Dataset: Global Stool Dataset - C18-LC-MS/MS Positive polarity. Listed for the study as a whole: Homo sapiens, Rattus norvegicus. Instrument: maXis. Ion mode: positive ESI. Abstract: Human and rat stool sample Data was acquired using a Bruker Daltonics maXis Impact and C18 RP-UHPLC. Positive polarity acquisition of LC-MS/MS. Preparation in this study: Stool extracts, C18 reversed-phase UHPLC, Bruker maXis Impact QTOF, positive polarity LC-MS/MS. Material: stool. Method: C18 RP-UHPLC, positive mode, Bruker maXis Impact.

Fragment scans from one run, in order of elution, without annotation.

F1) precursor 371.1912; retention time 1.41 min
MZ & Intensity [%] \\
103.051 & 12 \\
110.074 & 13 \\
115.041 & 13 \\
130.054 & 22 \\
133.013 & 13 \\
139.038 & 14 \\
141.068 & 19 \\
143.080 & 13 \\
183.094 & 12 \\
190.048 & 16 \\
206.061 & 13 \\
209.075 & 16 \\
218.114 & 17 \\
238.858 & 12 \\
252.087 & 13 \\
257.076 & 13 \\
272.124 & 17 \\
280.162 & 12 \\
297.123 & 13 \\
353.184 & 18 \\
369.201 & 15 \\
371.190 & 100 \\

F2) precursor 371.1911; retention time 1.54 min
MZ & Intensity [%] \\
117.835 & 12 \\
137.032 & 12 \\
146.093 & 13 \\
149.085 & 12 \\
157.070 & 13 \\
179.100 & 12 \\
187.109 & 26 \\
194.129 & 13 \\
196.037 & 13 \\
208.075 & 15 \\
208.101 & 22 \\
223.029 & 14 \\
228.125 & 12 \\
240.093 & 20 \\
247.025 & 13 \\
253.908 & 12 \\
264.171 & 12 \\
311.727 & 12 \\
336.093 & 20 \\
343.143 & 13 \\
369.208 & 18 \\
371.191 & 100 \\

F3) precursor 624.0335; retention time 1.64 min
MZ & Intensity [%] \\
475.990 & 4 \\
477.989 & 7 \\
540.004 & 18 \\
558.014 & 5 \\
622.029 & 100 \\

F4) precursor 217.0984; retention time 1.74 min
MZ & Intensity [%] \\
98.972 & 10 \\
108.078 & 9 \\
119.055 & 10 \\
130.067 & 11 \\
131.976 & 9 \\
136.927 & 10 \\
143.070 & 9 \\
144.079 & 100 \\
151.070 & 10 \\
153.915 & 9 \\
154.063 & 10 \\
154.092 & 11 \\
155.059 & 12 \\
158.918 & 10 \\
163.129 & 9 \\
164.039 & 9 \\
170.081 & 9 \\
173.080 & 9 \\
176.932 & 13 \\
180.924 & 11 \\
186.930 & 9 \\
206.098 & 11 \\

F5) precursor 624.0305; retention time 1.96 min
MZ & Intensity [%] \\
393.971 & 6 \\
477.989 & 6 \\
540.006 & 15 \\
558.014 & 4 \\
622.029 & 100 \\

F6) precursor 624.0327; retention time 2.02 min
MZ & Intensity [%] \\
393.969 & 5 \\
475.993 & 4 \\
477.988 & 7 \\
540.008 & 14 \\
558.018 & 5 \\
622.028 & 100 \\

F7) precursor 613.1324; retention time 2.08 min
MZ & Intensity [%] \\
137.074 & 17 \\
151.092 & 15 \\
162.053 & 19 \\
190.044 & 14 \\
199.027 & 14 \\
228.040 & 15 \\
230.051 & 16 \\
246.008 & 35 \\
264.016 & 84 \\
265.021 & 29 \\
282.027 & 87 \\
283.036 & 20 \\
300.040 & 16 \\
332.023 & 15 \\
374.216 & 16 \\
406.078 & 27 \\
410.066 & 16 \\
417.449 & 14 \\
453.059 & 100 \\
454.063 & 42 \\
471.064 & 39 \\
579.381 & 15 \\

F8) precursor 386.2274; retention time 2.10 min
MZ & Intensity [%] \\
95.059 & 31 \\
102.057 & 19 \\
110.068 & 51 \\
111.093 & 19 \\
126.060 & 27 \\
132.079 & 20 \\
136.074 & 21 \\
156.076 & 31 \\
162.056 & 23 \\
184.079 & 18 \\
202.043 & 19 \\
230.040 & 55 \\
232.013 & 18 \\
253.158 & 26 \\
265.999 & 20 \\
270.096 & 25 \\
278.255 & 19 \\
285.044 & 18 \\
289.288 & 18 \\
307.198 & 19 \\
340.229 & 31 \\
386.226 & 100 \\

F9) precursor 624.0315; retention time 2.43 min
MZ & Intensity [%] \\
477.989 & 5 \\
540.005 & 14 \\
622.029 & 100 \\

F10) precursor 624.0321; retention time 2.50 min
MZ & Intensity [%] \\
475.993 & 5 \\
477.987 & 6 \\
540.005 & 15 \\
558.016 & 4 \\
622.029 & 100 \\

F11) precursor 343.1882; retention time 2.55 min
MZ & Intensity [%] \\
108.046 & 14 \\
124.074 & 20 \\
127.088 & 21 \\
141.103 & 29 \\
146.043 & 14 \\
148.076 & 15 \\
152.070 & 28 \\
156.102 & 19 \\
158.093 & 15 \\
163.065 & 18 \\
182.043 & 19 \\
187.110 & 25 \\
200.138 & 19 \\
208.124 & 15 \\
209.100 & 18 \\
223.029 & 19 \\
241.159 & 14 \\
244.094 & 15 \\
261.150 & 29 \\
288.133 & 16 \\
325.169 & 20 \\
343.187 & 100 \\

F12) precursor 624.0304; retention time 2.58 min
MZ & Intensity [%] \\
475.992 & 4 \\
477.989 & 6 \\
540.006 & 12 \\
622.029 & 100 \\

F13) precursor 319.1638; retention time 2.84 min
MZ & Intensity [%] \\
110.070 & 31 \\
115.081 & 11 \\
119.057 & 15 \\
120.082 & 31 \\
129.103 & 24 \\
136.072 & 12 \\
146.058 & 16 \\
169.129 & 13 \\
175.099 & 12 \\
185.079 & 16 \\
186.090 & 19 \\
187.118 & 12 \\
190.055 & 14 \\
203.091 & 31 \\
204.091 & 16 \\
215.058 & 11 \\
219.112 & 100 \\
220.116 & 29 \\
221.101 & 19 \\
221.132 & 11 \\
248.029 & 11 \\
319.165 & 84 \\

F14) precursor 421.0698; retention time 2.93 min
MZ & Intensity [%] \\
129.099 & 23 \\
136.071 & 23 \\
146.060 & 51 \\
154.065 & 25 \\
158.096 & 48 \\
168.140 & 24 \\
170.089 & 31 \\
201.990 & 24 \\
214.051 & 32 \\
214.087 & 33 \\
215.090 & 25 \\
220.028 & 23 \\
222.048 & 32 \\
225.096 & 22 \\
230.012 & 66 \\
230.078 & 58 \\
231.112 & 100 \\
248.022 & 73 \\
258.110 & 22 \\
266.032 & 70 \\
325.070 & 25 \\
377.186 & 27 \\

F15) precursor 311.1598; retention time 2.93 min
MZ & Intensity [%] \\
107.059 & 6 \\
111.056 & 11 \\
112.040 & 11 \\
126.090 & 7 \\
146.058 & 6 \\
149.068 & 11 \\
186.064 & 6 \\
193.097 & 42 \\
208.095 & 6 \\
209.129 & 25 \\
210.095 & 7 \\
211.106 & 18 \\
212.112 & 7 \\
228.010 & 5 \\
230.010 & 9 \\
240.050 & 8 \\
248.019 & 7 \\
260.092 & 7 \\
266.035 & 9 \\
293.145 & 12 \\
309.181 & 30 \\
311.161 & 100 \\

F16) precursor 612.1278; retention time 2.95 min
MZ & Intensity [%] \\
146.057 & 7 \\
186.023 & 6 \\
221.018 & 13 \\
230.012 & 39 \\
238.985 & 10 \\
240.985 & 7 \\
248.022 & 56 \\
249.022 & 11 \\
257.021 & 7 \\
266.032 & 54 \\
267.037 & 10 \\
284.045 & 7 \\
419.003 & 25 \\
420.008 & 6 \\
421.000 & 37 \\
421.070 & 100 \\
421.130 & 11 \\
422.004 & 7 \\
422.073 & 28 \\
423.000 & 13 \\
439.081 & 18 \\
440.082 & 9 \\

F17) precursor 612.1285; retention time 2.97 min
MZ & Intensity [%] \\
146.060 & 6 \\
201.121 & 4 \\
221.018 & 5 \\
230.011 & 47 \\
248.023 & 40 \\
249.028 & 5 \\
266.032 & 34 \\
267.041 & 13 \\
284.042 & 5 \\
419.005 & 20 \\
420.012 & 6 \\
420.999 & 19 \\
421.071 & 100 \\
421.136 & 5 \\
422.000 & 5 \\
422.072 & 14 \\
422.997 & 9 \\
423.074 & 5 \\
439.083 & 22 \\
440.081 & 5 \\
441.170 & 4 \\
521.136 & 5 \\

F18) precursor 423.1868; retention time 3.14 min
MZ & Intensity [%] \\
120.080 & 21 \\
133.063 & 19 \\
136.075 & 25 \\
183.083 & 25 \\
225.095 & 17 \\
228.083 & 20 \\
230.004 & 17 \\
233.080 & 18 \\
241.086 & 23 \\
243.079 & 18 \\
247.110 & 27 \\
249.154 & 17 \\
255.103 & 17 \\
258.105 & 38 \\
265.116 & 18 \\
285.129 & 17 \\
294.153 & 18 \\
315.133 & 17 \\
323.153 & 17 \\
324.131 & 21 \\
377.183 & 19 \\
423.185 & 100 \\

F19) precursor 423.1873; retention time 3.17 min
MZ & Intensity [%] \\
104.052 & 18 \\
129.102 & 38 \\
136.075 & 40 \\
148.110 & 18 \\
165.036 & 16 \\
182.057 & 17 \\
183.088 & 18 \\
201.138 & 17 \\
223.053 & 20 \\
248.013 & 19 \\
249.090 & 19 \\
253.099 & 20 \\
258.113 & 16 \\
267.085 & 18 \\
270.083 & 20 \\
273.129 & 19 \\
298.142 & 16 \\
306.147 & 18 \\
377.181 & 21 \\
378.184 & 17 \\
379.173 & 26 \\
423.187 & 100 \\

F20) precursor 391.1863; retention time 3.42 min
MZ & Intensity [%] \\
110.072 & 8 \\
116.068 & 9 \\
120.077 & 9 \\
129.103 & 6 \\
132.084 & 8 \\
136.076 & 18 \\
159.088 & 6 \\
164.070 & 7 \\
164.109 & 7 \\
173.075 & 7 \\
187.090 & 7 \\
192.065 & 6 \\
197.169 & 7 \\
210.074 & 9 \\
227.183 & 6 \\
235.107 & 7 \\
270.145 & 6 \\
273.123 & 54 \\
274.128 & 10 \\
276.146 & 8 \\
291.137 & 15 \\
391.186 & 100 \\

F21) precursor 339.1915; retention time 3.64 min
MZ & Intensity [%] \\
120.081 & 8 \\
129.106 & 8 \\
135.081 & 6 \\
136.077 & 18 \\
150.092 & 6 \\
151.076 & 6 \\
164.070 & 10 \\
175.118 & 19 \\
180.100 & 6 \\
181.093 & 7 \\
182.080 & 9 \\
193.095 & 7 \\
194.115 & 15 \\
196.039 & 6 \\
196.097 & 100 \\
197.080 & 24 \\
198.098 & 8 \\
209.129 & 6 \\
221.124 & 9 \\
241.084 & 7 \\
251.138 & 7 \\
261.117 & 7 \\

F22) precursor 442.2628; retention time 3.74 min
MZ & Intensity [%] \\
108.051 & 28 \\
120.082 & 27 \\
126.093 & 21 \\
132.102 & 20 \\
148.072 & 22 \\
157.130 & 24 \\
158.067 & 21 \\
187.142 & 29 \\
206.117 & 39 \\
207.121 & 22 \\
209.131 & 25 \\
215.139 & 36 \\
219.118 & 25 \\
220.025 & 23 \\
243.127 & 25 \\
268.118 & 21 \\
271.122 & 21 \\
276.206 & 24 \\
286.134 & 21 \\
316.154 & 100 \\
317.155 & 42 \\
353.116 & 25 \\

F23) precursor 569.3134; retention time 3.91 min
MZ & Intensity [%] \\
120.079 & 7 \\
129.103 & 8 \\
136.076 & 12 \\
156.075 & 7 \\
157.100 & 5 \\
187.997 & 6 \\
203.079 & 7 \\
209.104 & 6 \\
213.160 & 6 \\
229.114 & 7 \\
243.141 & 8 \\
245.113 & 18 \\
249.123 & 6 \\
308.838 & 5 \\
316.182 & 5 \\
375.159 & 5 \\
391.121 & 6 \\
393.182 & 6 \\
411.137 & 5 \\
487.243 & 6 \\
567.260 & 7 \\
569.313 & 100 \\

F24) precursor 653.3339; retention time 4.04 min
MZ & Intensity [%] \\
120.082 & 14 \\
132.079 & 10 \\
164.071 & 14 \\
165.099 & 14 \\
166.087 & 10 \\
174.052 & 14 \\
180.102 & 12 \\
183.147 & 13 \\
187.107 & 11 \\
191.076 & 10 \\
213.121 & 10 \\
215.138 & 10 \\
217.058 & 10 \\
264.092 & 13 \\
326.177 & 13 \\
329.694 & 10 \\
337.175 & 14 \\
366.166 & 22 \\
408.148 & 11 \\
435.178 & 10 \\
494.201 & 13 \\
653.334 & 100 \\

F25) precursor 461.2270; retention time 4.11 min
MZ & Intensity [%] \\
110.070 & 53 \\
120.079 & 39 \\
129.104 & 37 \\
137.057 & 53 \\
140.067 & 36 \\
166.083 & 39 \\
173.132 & 40 \\
180.102 & 100 \\
201.120 & 41 \\
220.070 & 38 \\
245.115 & 39 \\
267.100 & 40 \\
285.110 & 65 \\
286.107 & 36 \\
308.154 & 36 \\
317.113 & 42 \\
324.056 & 36 \\
327.121 & 54 \\
337.168 & 38 \\
345.131 & 55 \\
440.765 & 36 \\
461.232 & 40 \\

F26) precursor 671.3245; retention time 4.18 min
MZ & Intensity [%] \\
164.070 & 5 \\
182.082 & 13 \\
204.062 & 9 \\
347.073 & 5 \\
347.156 & 100 \\
348.159 & 22 \\
349.163 & 4 \\
365.143 & 5 \\
381.133 & 6 \\

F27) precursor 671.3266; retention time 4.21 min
MZ & Intensity [%] \\
164.068 & 5 \\
182.079 & 13 \\
204.060 & 4 \\
215.140 & 6 \\
347.156 & 100 \\
348.160 & 21 \\

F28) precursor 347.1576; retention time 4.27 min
MZ & Intensity [%] \\
108.051 & 21 \\
111.086 & 18 \\
123.042 & 14 \\
130.880 & 14 \\
137.095 & 16 \\
160.993 & 13 \\
180.102 & 26 \\
192.102 & 14 \\
200.094 & 15 \\
217.106 & 14 \\
227.070 & 14 \\
235.079 & 16 \\
249.904 & 13 \\
256.200 & 15 \\
261.152 & 13 \\
277.144 & 14 \\
278.156 & 13 \\
308.126 & 14 \\
317.027 & 100 \\
332.057 & 18 \\
339.178 & 13 \\
347.158 & 26 \\

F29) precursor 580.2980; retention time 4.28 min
MZ & Intensity [%] \\
106.066 & 5 \\
116.070 & 5 \\
120.078 & 5 \\
146.091 & 5 \\
156.075 & 6 \\
176.092 & 5 \\
180.101 & 33 \\
181.103 & 7 \\
189.084 & 4 \\
200.104 & 6 \\
207.078 & 4 \\
228.096 & 4 \\
246.112 & 6 \\
258.112 & 7 \\
276.118 & 100 \\
277.120 & 16 \\
278.120 & 4 \\
312.147 & 5 \\
397.146 & 4 \\
578.284 & 5 \\
580.296 & 6 \\

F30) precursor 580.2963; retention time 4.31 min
MZ & Intensity [%] \\
132.078 & 5 \\
166.087 & 5 \\
180.101 & 21 \\
181.103 & 4 \\
229.155 & 4 \\
240.098 & 6 \\
276.119 & 100 \\
277.124 & 17 \\
580.292 & 9 \\

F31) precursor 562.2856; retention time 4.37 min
MZ & Intensity [%] \\
120.079 & 14 \\
136.078 & 11 \\
165.049 & 8 \\
167.078 & 8 \\
180.101 & 17 \\
187.139 & 8 \\
216.118 & 9 \\
229.143 & 10 \\
254.113 & 9 \\
258.108 & 19 \\
272.115 & 8 \\
298.054 & 8 \\
326.109 & 8 \\
337.660 & 11 \\
347.166 & 10 \\
373.177 & 8 \\
419.186 & 27 \\
437.201 & 100 \\
438.202 & 18 \\
458.165 & 9 \\
501.169 & 8 \\
562.286 & 55 \\

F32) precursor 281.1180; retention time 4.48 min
MZ & Intensity [%] \\
91.057 & 12 \\
120.081 & 100 \\
121.086 & 28 \\
131.060 & 11 \\
132.083 & 12 \\
134.099 & 13 \\
135.115 & 11 \\
147.087 & 11 \\
149.023 & 13 \\
151.077 & 11 \\
152.999 & 18 \\
156.075 & 11 \\
164.079 & 11 \\
170.058 & 11 \\
177.018 & 12 \\
180.101 & 20 \\
198.107 & 11 \\
199.085 & 16 \\
201.135 & 11 \\
233.075 & 12 \\
239.102 & 15 \\
245.098 & 11 \\

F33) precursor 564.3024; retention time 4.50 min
MZ & Intensity [%] \\
108.083 & 11 \\
120.081 & 18 \\
140.066 & 12 \\
168.103 & 14 \\
180.101 & 25 \\
181.049 & 19 \\
182.092 & 36 \\
212.103 & 42 \\
236.104 & 16 \\
237.108 & 12 \\
242.113 & 28 \\
254.073 & 11 \\
254.113 & 28 \\
272.123 & 100 \\
273.125 & 15 \\
276.130 & 10 \\
294.133 & 13 \\
332.164 & 11 \\
361.175 & 10 \\
474.267 & 25 \\
486.274 & 13 \\
564.303 & 67 \\

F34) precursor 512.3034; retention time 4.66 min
MZ & Intensity [%] \\
180.101 & 11 \\
372.195 & 4 \\
414.335 & 100 \\
415.340 & 36 \\
416.340 & 6 \\

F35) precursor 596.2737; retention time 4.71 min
MZ & Intensity [%] \\
180.101 & 16 \\
274.085 & 6 \\
290.134 & 5 \\
292.096 & 100 \\
293.099 & 15 \\
294.093 & 10 \\

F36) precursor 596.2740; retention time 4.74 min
MZ & Intensity [%] \\
180.101 & 16 \\
256.082 & 4 \\
274.084 & 4 \\
290.134 & 5 \\
292.096 & 100 \\
293.098 & 14 \\
294.097 & 7 \\

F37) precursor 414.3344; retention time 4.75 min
MZ & Intensity [%] \\
115.051 & 10 \\
123.053 & 8 \\
133.067 & 9 \\
153.091 & 9 \\
162.051 & 8 \\
166.079 & 9 \\
168.103 & 13 \\
180.101 & 13 \\
210.110 & 7 \\
227.168 & 6 \\
228.104 & 10 \\
262.068 & 8 \\
272.131 & 9 \\
273.134 & 8 \\
277.078 & 10 \\
289.128 & 8 \\
295.057 & 7 \\
324.122 & 7 \\
353.149 & 6 \\
357.137 & 7 \\
395.248 & 6 \\
414.336 & 100 \\

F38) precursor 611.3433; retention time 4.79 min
MZ & Intensity [%] \\
136.074 & 6 \\
166.086 & 17 \\
180.100 & 23 \\
285.159 & 5 \\
306.111 & 7 \\
343.166 & 59 \\
344.172 & 54 \\
345.180 & 100 \\
346.184 & 16 \\
466.227 & 6 \\
468.245 & 4 \\
469.259 & 5 \\
470.264 & 73 \\
471.268 & 19 \\
472.274 & 6 \\
484.244 & 7 \\
486.259 & 66 \\
487.263 & 15 \\
591.318 & 5 \\
592.323 & 7 \\
609.329 & 22 \\
611.341 & 82 \\

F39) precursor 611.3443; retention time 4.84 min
MZ & Intensity [%] \\
124.076 & 7 \\
142.086 & 7 \\
166.087 & 11 \\
180.101 & 11 \\
343.164 & 6 \\
344.172 & 9 \\
345.180 & 99 \\
346.184 & 20 \\
470.265 & 100 \\
471.266 & 34 \\
472.269 & 6 \\
484.243 & 7 \\
486.259 & 67 \\
487.262 & 24 \\
488.266 & 4 \\
609.330 & 7 \\
611.344 & 91 \\

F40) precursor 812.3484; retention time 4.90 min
MZ & Intensity [%] \\
180.102 & 15 \\
181.108 & 7 \\
216.134 & 9 \\
285.118 & 6 \\
293.192 & 7 \\
307.188 & 7 \\
360.158 & 6 \\
360.226 & 8 \\
419.227 & 8 \\
420.207 & 7 \\
463.210 & 41 \\
464.217 & 25 \\
490.190 & 11 \\
502.160 & 8 \\
610.233 & 8 \\
667.235 & 7 \\
669.255 & 100 \\
670.254 & 35 \\
671.255 & 10 \\
794.341 & 70 \\
795.346 & 47 \\
796.352 & 7 \\

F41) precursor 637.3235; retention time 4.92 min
MZ & Intensity [%] \\
343.165 & 38 \\
344.173 & 100 \\
345.176 & 20 \\
469.256 & 19 \\
470.261 & 6 \\
512.239 & 13 \\
637.323 & 32 \\

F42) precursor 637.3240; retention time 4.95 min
MZ & Intensity [%] \\
343.165 & 43 \\
344.173 & 100 \\
345.176 & 23 \\
469.257 & 16 \\
470.261 & 5 \\
512.239 & 12 \\
637.323 & 25 \\

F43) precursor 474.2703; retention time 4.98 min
MZ & Intensity [%] \\
136.087 & 16 \\
168.100 & 5 \\
170.092 & 6 \\
180.102 & 7 \\
182.092 & 100 \\
183.096 & 11 \\
474.270 & 11 \\

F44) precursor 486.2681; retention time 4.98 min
MZ & Intensity [%] \\
138.092 & 5 \\
178.096 & 4 \\
180.102 & 14 \\
182.091 & 5 \\
196.107 & 9 \\
244.096 & 5 \\
343.175 & 11 \\
345.141 & 4 \\
361.186 & 100 \\
362.188 & 18 \\
363.192 & 7 \\
486.269 & 27 \\

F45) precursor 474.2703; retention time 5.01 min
MZ & Intensity [%] \\
136.087 & 16 \\
168.100 & 8 \\
170.091 & 9 \\
180.103 & 10 \\
182.092 & 100 \\
183.093 & 10 \\
229.049 & 9 \\
275.037 & 7 \\
345.187 & 5 \\
346.126 & 12 \\
346.182 & 9 \\
347.131 & 5 \\
471.268 & 5 \\
474.270 & 17 \\

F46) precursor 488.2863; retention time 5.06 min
MZ & Intensity [%] \\
110.071 & 4 \\
178.097 & 24 \\
180.101 & 9 \\
184.106 & 6 \\
196.107 & 100 \\
197.110 & 11 \\
488.288 & 20 \\

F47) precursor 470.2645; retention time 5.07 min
MZ & Intensity [%] \\
110.072 & 10 \\
126.090 & 9 \\
136.086 & 5 \\
146.057 & 4 \\
156.076 & 15 \\
166.085 & 19 \\
180.101 & 20 \\
182.091 & 12 \\
285.156 & 10 \\
304.175 & 4 \\
343.159 & 4 \\
344.171 & 14 \\
345.180 & 100 \\
346.128 & 10 \\
346.180 & 25 \\
346.237 & 4 \\
347.183 & 5 \\
450.280 & 5 \\
468.309 & 5 \\
470.263 & 49 \\

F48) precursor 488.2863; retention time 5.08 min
MZ & Intensity [%] \\
110.071 & 6 \\
168.101 & 4 \\
178.097 & 30 \\
179.101 & 5 \\
180.102 & 9 \\
184.108 & 7 \\
196.108 & 100 \\
197.110 & 11 \\
488.286 & 15 \\

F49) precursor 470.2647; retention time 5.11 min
MZ & Intensity [%] \\
126.091 & 5 \\
166.086 & 13 \\
180.101 & 9 \\
285.160 & 6 \\
303.168 & 4 \\
344.171 & 7 \\
345.180 & 100 \\
346.183 & 20 \\
470.264 & 41 \\

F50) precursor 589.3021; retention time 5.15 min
MZ & Intensity [%] \\
123.011 & 11 \\
126.092 & 13 \\
175.113 & 12 \\
180.100 & 53 \\
187.148 & 21 \\
271.139 & 35 \\
282.137 & 27 \\
296.079 & 14 \\
297.157 & 36 \\
303.172 & 18 \\
344.176 & 13 \\
385.127 & 11 \\
406.210 & 20 \\
418.210 & 13 \\
419.217 & 17 \\
420.225 & 33 \\
421.233 & 100 \\
422.237 & 45 \\
446.224 & 12 \\
466.164 & 11 \\
470.264 & 12 \\
589.299 & 34 \\

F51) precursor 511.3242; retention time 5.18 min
MZ & Intensity [%] \\
119.085 & 37 \\
126.092 & 33 \\
171.115 & 24 \\
180.101 & 63 \\
197.130 & 23 \\
203.142 & 43 \\
204.069 & 24 \\
211.150 & 24 \\
227.141 & 24 \\
247.171 & 47 \\
259.112 & 27 \\
285.183 & 23 \\
379.276 & 27 \\
388.218 & 27 \\
412.320 & 100 \\
413.325 & 39 \\
414.330 & 68 \\
415.343 & 23 \\
422.276 & 22 \\
430.332 & 28 \\
441.211 & 22 \\
457.289 & 37 \\

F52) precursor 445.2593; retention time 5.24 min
MZ & Intensity [%] \\
163.110 & 28 \\
166.087 & 34 \\
169.100 & 68 \\
180.099 & 57 \\
185.130 & 31 \\
191.106 & 31 \\
197.129 & 36 \\
201.126 & 33 \\
205.118 & 54 \\
211.115 & 41 \\
217.121 & 30 \\
227.143 & 39 \\
239.145 & 36 \\
265.160 & 27 \\
267.134 & 28 \\
279.177 & 31 \\
283.169 & 44 \\
297.184 & 68 \\
307.170 & 100 \\
325.178 & 49 \\
343.190 & 35 \\
443.299 & 31 \\

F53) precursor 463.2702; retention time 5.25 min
MZ & Intensity [%] \\
119.085 & 48 \\
133.099 & 73 \\
169.101 & 48 \\
171.114 & 55 \\
177.090 & 50 \\
183.118 & 55 \\
185.131 & 77 \\
205.120 & 56 \\
211.113 & 49 \\
213.126 & 50 \\
225.127 & 83 \\
227.143 & 71 \\
229.122 & 48 \\
239.144 & 54 \\
243.135 & 67 \\
245.150 & 65 \\
265.156 & 55 \\
283.170 & 55 \\
307.168 & 100 \\
325.181 & 55 \\
329.215 & 68 \\
413.271 & 74 \\

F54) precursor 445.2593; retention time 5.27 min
MZ & Intensity [%] \\
108.078 & 23 \\
119.083 & 50 \\
133.101 & 27 \\
168.100 & 45 \\
173.131 & 59 \\
180.103 & 85 \\
181.104 & 51 \\
207.109 & 24 \\
211.120 & 25 \\
223.114 & 24 \\
225.124 & 32 \\
227.119 & 23 \\
227.142 & 34 \\
257.153 & 23 \\
269.156 & 36 \\
279.174 & 25 \\
283.170 & 32 \\
307.163 & 41 \\
325.182 & 43 \\
391.221 & 23 \\
430.331 & 100 \\
445.255 & 26 \\

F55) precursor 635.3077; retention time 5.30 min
MZ & Intensity [%] \\
126.092 & 4 \\
180.101 & 11 \\
343.127 & 44 \\
344.132 & 6 \\
344.172 & 9 \\
359.123 & 5 \\
510.223 & 100 \\
511.227 & 31 \\
512.231 & 8 \\
635.306 & 30 \\

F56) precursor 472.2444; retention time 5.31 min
MZ & Intensity [%] \\
124.073 & 6 \\
140.073 & 4 \\
168.065 & 6 \\
168.103 & 8 \\
180.101 & 100 \\
181.104 & 14 \\
303.171 & 21 \\
304.173 & 6 \\
346.133 & 4 \\
347.159 & 16 \\
348.163 & 5 \\

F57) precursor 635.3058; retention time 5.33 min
MZ & Intensity [%] \\
108.082 & 8 \\
120.080 & 13 \\
129.104 & 7 \\
132.100 & 7 \\
147.112 & 7 \\
171.115 & 7 \\
180.100 & 41 \\
242.186 & 7 \\
270.179 & 17 \\
271.136 & 9 \\
285.031 & 8 \\
293.183 & 11 \\
331.173 & 7 \\
343.130 & 21 \\
344.137 & 10 \\
345.179 & 8 \\
401.143 & 7 \\
510.223 & 100 \\
511.219 & 24 \\
512.227 & 9 \\
589.299 & 10 \\
635.306 & 27 \\

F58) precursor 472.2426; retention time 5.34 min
MZ & Intensity [%] \\
124.076 & 6 \\
166.087 & 8 \\
168.064 & 6 \\
168.101 & 11 \\
180.102 & 100 \\
181.104 & 16 \\
303.172 & 15 \\
304.173 & 6 \\
346.137 & 5 \\
347.160 & 22 \\
348.162 & 10 \\

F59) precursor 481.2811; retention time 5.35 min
MZ & Intensity [%] \\
145.101 & 61 \\
159.117 & 59 \\
161.132 & 49 \\
171.117 & 46 \\
173.132 & 47 \\
187.148 & 71 \\
197.132 & 40 \\
227.143 & 43 \\
233.153 & 58 \\
243.138 & 69 \\
245.153 & 42 \\
297.219 & 42 \\
303.159 & 46 \\
309.185 & 91 \\
315.232 & 100 \\
323.201 & 43 \\
327.196 & 60 \\
339.231 & 44 \\
357.242 & 40 \\
369.206 & 60 \\
375.253 & 68 \\
385.237 & 54 \\

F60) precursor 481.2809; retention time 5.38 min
MZ & Intensity [%] \\
145.101 & 49 \\
157.101 & 34 \\
159.117 & 45 \\
161.133 & 40 \\
171.116 & 45 \\
173.132 & 44 \\
187.148 & 72 \\
197.131 & 41 \\
213.127 & 34 \\
227.143 & 38 \\
233.154 & 49 \\
241.159 & 38 \\
243.139 & 56 \\
245.154 & 38 \\
309.185 & 62 \\
315.231 & 100 \\
327.195 & 64 \\
339.232 & 45 \\
351.196 & 36 \\
369.206 & 38 \\
375.253 & 49 \\
385.237 & 50 \\

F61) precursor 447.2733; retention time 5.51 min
MZ & Intensity [%] \\
108.083 & 27 \\
126.094 & 27 \\
146.057 & 30 \\
150.090 & 23 \\
152.071 & 25 \\
161.097 & 29 \\
161.134 & 21 \\
166.082 & 26 \\
168.098 & 39 \\
180.101 & 53 \\
203.137 & 22 \\
213.164 & 24 \\
233.165 & 26 \\
259.168 & 23 \\
265.128 & 23 \\
277.152 & 22 \\
324.140 & 40 \\
325.147 & 45 \\
401.137 & 24 \\
404.285 & 43 \\
430.331 & 100 \\
431.334 & 33 \\

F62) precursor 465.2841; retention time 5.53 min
MZ & Intensity [%] \\
111.080 & 44 \\
121.101 & 36 \\
126.091 & 43 \\
133.101 & 49 \\
135.080 & 50 \\
147.116 & 69 \\
159.116 & 54 \\
161.132 & 43 \\
165.090 & 35 \\
166.087 & 48 \\
177.130 & 35 \\
180.101 & 69 \\
199.145 & 34 \\
233.155 & 39 \\
248.093 & 46 \\
266.102 & 56 \\
273.187 & 38 \\
287.199 & 33 \\
389.233 & 62 \\
411.248 & 37 \\
429.258 & 100 \\
433.192 & 37 \\

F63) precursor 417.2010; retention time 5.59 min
MZ & Intensity [%] \\
126.091 & 7 \\
133.088 & 5 \\
134.095 & 6 \\
160.076 & 6 \\
176.106 & 6 \\
180.101 & 22 \\
204.098 & 8 \\
214.085 & 4 \\
218.080 & 10 \\
219.087 & 6 \\
220.096 & 7 \\
232.097 & 42 \\
233.101 & 8 \\
264.123 & 8 \\
274.107 & 8 \\
291.108 & 5 \\
292.117 & 100 \\
293.120 & 20 \\
294.131 & 5 \\
357.183 & 4 \\
417.201 & 11 \\
